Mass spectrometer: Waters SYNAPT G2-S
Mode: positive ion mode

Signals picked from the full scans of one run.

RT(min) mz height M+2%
7.25 220.118 2.7e3 -
7.25 112.053 2.5e3 -
7.25 216.055 2.2e3 -
7.25 136.015 2.1e3 -
7.25 306.081 2.0e3 -
7.25 218.138 1.9e3 -
7.25 110.035 1.4e3 -
7.25 360.010 1.3e3 -
7.25 251.009 1.3e3 -
7.30 118.087 3.7e5 -
7.44 133.032 2.2e3 -
7.44 176.876 1.4e3 -
7.44 160.902 1.2e3 -
7.58 800.246 4.4e3 -
7.58 195.036 3.0e3 -
7.58 116.969 1.2e3 -
7.66 799.245 5.0e3 -
7.66 801.245 4.1e3 24
7.71 230.187 7.0e3 -
7.71 200.122 5.5e3 -
7.71 141.048 3.0e3 -
7.71 178.144 2.1e3 -
7.71 282.067 2.0e3 -
7.77 284.331 1.4e3 -
7.85 281.106 1.3e4 -
7.85 237.117 8.3e3 -
7.85 178.044 2.6e3 -
7.91 120.102 1.4e5 1
7.91 102.092 5.5e4 -
7.91 761.220 2.7e3 -
7.91 119.118 2.6e3 -
7.99 138.055 3.5e4 -
7.99 262.165 2.2e4 -
7.99 122.072 6.1e3 -
7.99 144.048 5.8e3 -
7.99 382.162 5.4e3 -
7.99 338.172 4.4e3 -
7.99 265.111 2.6e3 -
7.99 420.116 1.6e3 -
8.04 204.123 1.4e5 1
8.04 145.050 1.5e4 24
8.04 201.934 5.3e3 24
8.04 364.903 4.2e3 -
8.04 160.097 3.0e3 -
8.04 348.930 2.7e3 -
8.04 281.050 2.5e3 -
8.04 311.116 1.8e3 -
8.04 216.054 1.7e3 -
8.04 233.063 1.6e3 -
8.04 495.927 1.2e3 -
8.12 136.076 9.1e3 -
8.12 119.050 5.9e3 -
8.12 165.055 5.0e3 -
8.12 123.044 4.5e3 -
8.12 185.960 2.7e3 -
8.12 182.081 2.5e3 -
8.12 473.935 1.7e3 -
8.12 189.018 1.5e3 -
8.12 175.053 1.4e3 -
8.12 539.019 1.4e3 -
8.12 489.910 1.2e3 -
8.18 126.022 3.6e4 5
8.18 108.012 7.8e3 -
8.18 163.969 6.8e3 -
8.18 288.983 5.4e3 -
8.18 413.999 4.0e3 -
8.18 188.128 3.3e3 -
8.18 134.118 3.0e3 -
8.18 124.025 2.8e3 -
8.18 273.007 1.9e3 -
8.18 310.965 1.8e3 -
8.18 773.075 1.5e3 -
8.18 332.956 1.5e3 -
8.18 148.004 1.5e3 -
8.18 169.986 1.3e3 -
8.18 451.954 1.2e3 -
8.24 241.155 6.0e3 -
8.24 366.900 1.3e3 -
8.32 168.044 2.3e3 -
8.32 148.097 2.1e3 -
8.32 344.031 2.0e3 -
8.32 139.051 1.6e3 -
8.38 130.087 3.1e3 -
8.38 123.056 2.6e3 -
8.38 240.232 2.0e3 -
8.38 209.154 1.6e3 -
8.38 186.076 1.5e3 -
8.38 161.038 1.4e3 -
8.38 157.170 1.4e3 -
8.38 171.149 1.3e3 -
8.46 248.149 2.0e5 1
8.46 203.053 1.8e4 -
8.46 110.072 8.2e3 -
8.46 189.076 8.1e3 -
8.46 157.061 5.6e3 -
8.46 111.056 5.2e3 -
8.46 156.077 3.7e3 -
8.46 226.180 2.1e3 -
8.46 103.039 1.5e3 -
8.46 202.069 1.5e3 -
8.51 758.218 1.6e4 61
8.51 832.238 1.3e4 67
8.51 684.201 9.7e3 -
8.51 212.105 7.1e3 -
8.51 162.113 4.9e3 -
8.51 219.026 4.8e3 -
8.51 194.154 2.4e3 -
8.51 762.214 2.3e3 -
8.51 687.200 2.3e3 -
8.51 355.069 2.3e3 -
8.51 218.138 1.5e3 -
8.59 116.071 7.5e3 -
8.59 134.082 1.9e3 -
8.65 204.135 4.0e4 2
8.65 158.129 2.9e3 -
8.71 233.079 2.0e3 -
8.71 321.131 1.3e3 -
8.79 176.128 1.6e4 -
8.79 457.168 4.6e3 -
8.79 707.128 1.9e3 27
8.85 176.876 2.1e5 19
8.85 186.106 4.1e4 5
8.85 268.052 3.4e4 13
8.85 230.096 2.6e4 -
8.85 184.091 1.1e4 6
8.85 452.699 9.9e3 50
8.85 314.787 9.2e3 -
8.85 370.754 8.1e3 -
8.85 127.033 8.0e3 -
8.85 306.007 6.5e3 -
8.85 164.989 5.9e3 -
8.85 590.611 4.6e3 77
8.85 160.902 3.8e3 -
8.85 316.786 3.1e3 -
8.85 180.984 3.1e3 -
8.85 510.662 3.1e3 -
8.85 372.752 2.9e3 -
8.85 245.106 2.6e3 -
8.85 283.062 2.6e3 -
8.85 180.872 2.5e3 -
8.85 412.764 2.5e3 -
8.85 552.655 2.1e3 -
8.85 224.061 2.0e3 -
8.85 495.124 1.9e3 -
8.85 654.611 1.8e3 -
8.85 228.081 1.7e3 -
8.85 136.941 1.7e3 -
8.85 752.570 1.6e3 -
8.85 436.726 1.6e3 -
8.85 208.978 1.5e3 -
8.85 728.521 1.4e3 -
8.85 456.696 1.4e3 -
8.85 554.654 1.3e3 -
8.85 550.636 1.3e3 -
8.85 783.144 1.3e3 -
8.85 730.521 1.3e3 -
8.85 790.525 1.2e3 -
8.93 779.149 7.2e3 64
8.93 245.161 6.1e3 -
8.93 508.666 4.2e3 -
8.93 690.567 2.9e3 68
8.93 705.131 2.8e3 -
8.93 706.131 2.4e3 -
8.93 652.610 2.0e3 -
8.93 468.731 1.9e3 -
8.93 752.562 1.7e3 -
8.93 550.675 1.7e3 -
8.93 552.662 1.5e3 -
8.93 521.654 1.4e3 -
8.93 754.566 1.3e3 -
8.99 375.214 1.3e3 -
9.06 100.077 1.5e3 -
9.06 277.105 1.3e3 -
9.06 365.157 1.3e3 -
9.12 160.097 1.8e4 -
9.12 143.082 6.9e3 -
9.18 417.245 5.6e3 -
9.18 275.160 5.4e3 -
9.18 209.173 1.3e3 -
9.26 255.128 6.8e3 -
9.26 192.124 3.0e3 -
9.26 194.118 1.8e3 -
9.26 150.113 1.3e3 -
9.32 186.112 7.3e3 -
9.32 169.134 2.8e3 -
9.32 189.160 2.3e3 -
9.32 279.686 1.7e3 -
9.40 129.066 9.7e3 -
9.40 190.119 3.9e3 -
9.40 240.233 3.3e3 -
9.40 132.102 3.1e3 -
9.40 194.154 2.5e3 -
9.40 195.977 1.9e3 -
9.40 130.087 1.6e3 -
9.46 154.134 6.0e4 -
9.46 198.124 2.5e4 -
9.46 124.088 2.3e3 -
9.46 170.093 2.0e3 -
9.46 213.123 2.0e3 -
9.46 268.264 1.6e3 -
9.46 149.024 1.2e3 -
9.59 162.113 3.1e6 1
9.59 103.039 1.9e5 1
9.59 102.092 4.7e4 -
9.59 162.410 5.0e3 -
9.59 162.424 1.7e3 -
9.65 162.132 1.8e4 -
9.65 162.448 2.6e3 -
9.65 170.033 1.8e3 -
9.79 132.077 6.9e4 1
9.79 144.103 2.5e3 -
9.79 316.175 1.7e3 -
9.79 114.067 1.2e3 -
9.87 190.144 6.9e3 -
9.87 371.112 4.1e3 -
9.87 302.160 1.8e3 -
9.92 118.087 6.7e3 -
9.92 118.062 3.1e3 -
9.92 333.086 2.6e3 -
9.92 100.076 2.4e3 -
9.92 224.129 1.3e3 -
10.00 124.087 4.0e3 -
10.00 190.119 3.0e3 -
10.00 170.093 3.0e3 -
10.00 360.201 2.7e3 -
10.00 189.160 1.7e3 -
10.00 130.087 1.7e3 -
10.06 304.175 6.7e4 -
10.06 130.050 5.0e4 -
10.06 385.128 3.6e4 -
10.06 745.417 2.7e4 -
10.06 136.062 1.1e4 -
10.06 222.988 7.2e3 -
10.06 146.093 7.0e3 -
10.06 250.074 6.9e3 -
10.06 240.232 3.3e3 -
10.06 207.014 3.1e3 -
10.06 147.077 3.1e3 -
10.06 129.067 1.6e3 -
10.12 229.155 1.1e4 -
10.12 236.149 1.6e3 -
10.12 268.263 1.3e3 -
10.12 422.105 1.3e3 -
10.20 110.072 3.9e4 -
10.20 156.077 2.4e4 -
10.20 359.203 1.8e4 -
10.20 176.103 1.5e4 -
10.20 231.170 4.3e3 -
10.20 216.123 3.0e3 -
10.20 130.098 2.6e3 -
10.20 213.124 2.0e3 -
10.20 244.075 1.5e3 -
10.26 146.118 8.9e4 -
10.26 334.185 5.2e4 -
10.26 194.154 2.4e3 -
10.26 226.181 1.5e3 -
10.26 209.168 1.2e3 -
10.34 332.170 5.9e3 -
10.34 123.056 5.6e3 -
10.34 217.129 3.7e3 -
10.34 288.227 1.8e3 -
10.34 160.901 1.3e3 -
10.34 310.176 1.3e3 -
10.39 176.128 3.4e3 -
10.47 290.159 7.1e4 -
10.47 214.006 1.3e4 -
10.47 253.998 6.1e3 -
10.53 160.134 2.6e5 1
10.53 101.060 2.4e4 -
10.53 144.928 5.8e3 -
10.53 217.155 1.6e3 -
10.53 261.131 1.5e3 -
10.59 128.954 9.1e4 -
10.59 276.144 1.8e4 -
10.59 446.845 1.7e4 -
10.59 234.918 9.8e3 -
10.59 316.920 7.7e3 -
10.59 486.837 7.5e3 -
10.59 422.884 4.0e3 -
10.59 356.912 4.0e3 -
10.59 658.772 3.7e3 -
10.59 462.875 3.4e3 -
10.59 499.827 2.5e3 -
10.59 466.841 2.5e3 -
10.59 356.855 2.3e3 -
10.59 104.993 2.3e3 -
10.59 413.860 2.2e3 -
10.59 605.790 2.0e3 -
10.59 636.790 2.0e3 -
10.59 186.996 1.9e3 -
10.59 396.847 1.8e3 -
10.59 250.948 1.8e3 -
10.59 290.884 1.8e3 -
10.59 764.736 1.6e3 -
10.59 698.763 1.4e3 -
10.59 568.783 1.3e3 -
10.59 314.903 1.2e3 -
10.67 258.110 2.3e4 -
10.67 340.882 2.1e4 -
10.67 274.910 1.9e4 -
10.67 280.092 1.6e4 -
10.67 104.108 1.5e4 -
10.67 380.874 1.5e4 -
10.67 552.809 8.6e3 -
10.67 221.018 5.3e3 -
10.67 217.104 4.7e3 -
10.67 592.801 3.2e3 -
10.67 528.848 2.6e3 -
10.67 625.791 2.0e3 -
10.67 541.817 1.6e3 -
10.67 398.840 1.6e3 -
10.67 462.819 1.6e3 -
10.67 720.773 1.5e3 -
10.67 568.840 1.4e3 -
10.67 614.808 1.3e3 -
10.67 530.827 1.3e3 -
10.67 804.751 1.3e3 -
10.67 292.960 1.2e3 -
10.73 365.104 4.5e3 -
10.87 164.921 2.0e4 -
10.87 369.213 7.9e3 -
10.87 357.213 5.9e3 -
10.87 204.913 4.6e3 -
10.87 310.877 2.6e3 -
10.87 376.848 2.0e3 -
10.87 263.013 1.3e3 -
10.94 206.152 1.6e3 -
11.00 260.172 3.2e3 -
11.00 310.175 2.2e3 -
11.00 273.166 1.8e3 -
11.00 305.157 1.3e3 -
11.06 261.144 3.7e4 -
11.14 348.070 3.5e3 -
11.14 136.062 1.5e3 -
11.20 762.223 1.4e3 -
11.20 762.206 1.3e3 -
11.28 478.106 4.7e3 -
11.28 380.130 1.5e3 -
11.28 500.088 1.3e3 -
11.33 401.214 2.6e3 -
11.53 124.087 1.3e3 -
11.61 156.077 5.0e3 -
11.61 586.175 2.5e3 -
11.75 110.072 7.3e3 -
11.75 160.902 1.3e3 -
11.88 427.095 7.3e3 -
11.88 298.052 6.5e3 -
11.88 449.076 1.7e3 -
11.94 664.171 1.1e4 -
12.08 312.165 1.3e3 -
12.41 103.956 1.3e3 -
12.47 613.158 2.9e4 -
12.47 355.070 4.8e3 -
12.47 484.116 3.2e3 -
12.47 635.138 2.8e3 -
12.47 651.113 2.7e3 -
12.55 240.232 3.1e3 -
12.55 328.695 1.8e3 -
12.88 184.073 5.3e4 1
12.88 262.050 5.2e3 -
12.88 125.000 3.6e3 -
12.88 286.087 2.0e3 -
13.29 166.108 1.6e3 -
13.35 134.118 1.3e3 -
13.63 283.047 1.3e3 -
13.88 162.988 1.8e3 -
13.96 150.113 1.9e3 -
14.02 762.222 1.5e3 -
14.10 170.978 2.5e3 -
14.10 612.183 1.3e3 -
14.15 172.108 1.5e3 -
14.29 203.150 2.2e4 -
14.29 116.071 1.7e3 -
14.29 158.129 1.5e3 -
14.56 246.181 5.5e4 1
14.56 100.076 2.1e3 -
14.62 266.159 1.7e3 -
14.62 140.967 1.5e3 -
14.70 177.004 1.9e3 -
14.76 180.998 2.1e3 -
14.76 605.308 2.1e3 -
14.82 417.045 1.7e3 -
14.82 268.263 1.4e3 -
14.90 263.038 5.8e3 12
14.90 156.962 5.5e3 -
14.90 205.035 2.9e3 -
14.90 239.001 2.0e3 -
14.90 138.952 1.8e3 -
14.90 198.973 1.4e3 -
14.96 297.022 3.5e3 -
14.96 401.072 2.0e3 -
15.03 374.999 1.5e3 -
15.17 357.249 2.8e3 -
15.17 359.025 1.7e3 -
15.29 832.239 5.7e4 67
15.29 281.049 1.3e4 -
15.29 838.228 1.3e3 -
15.64 343.993 1.8e3 -
15.64 801.633 1.6e3 -
15.70 820.736 2.6e3 -
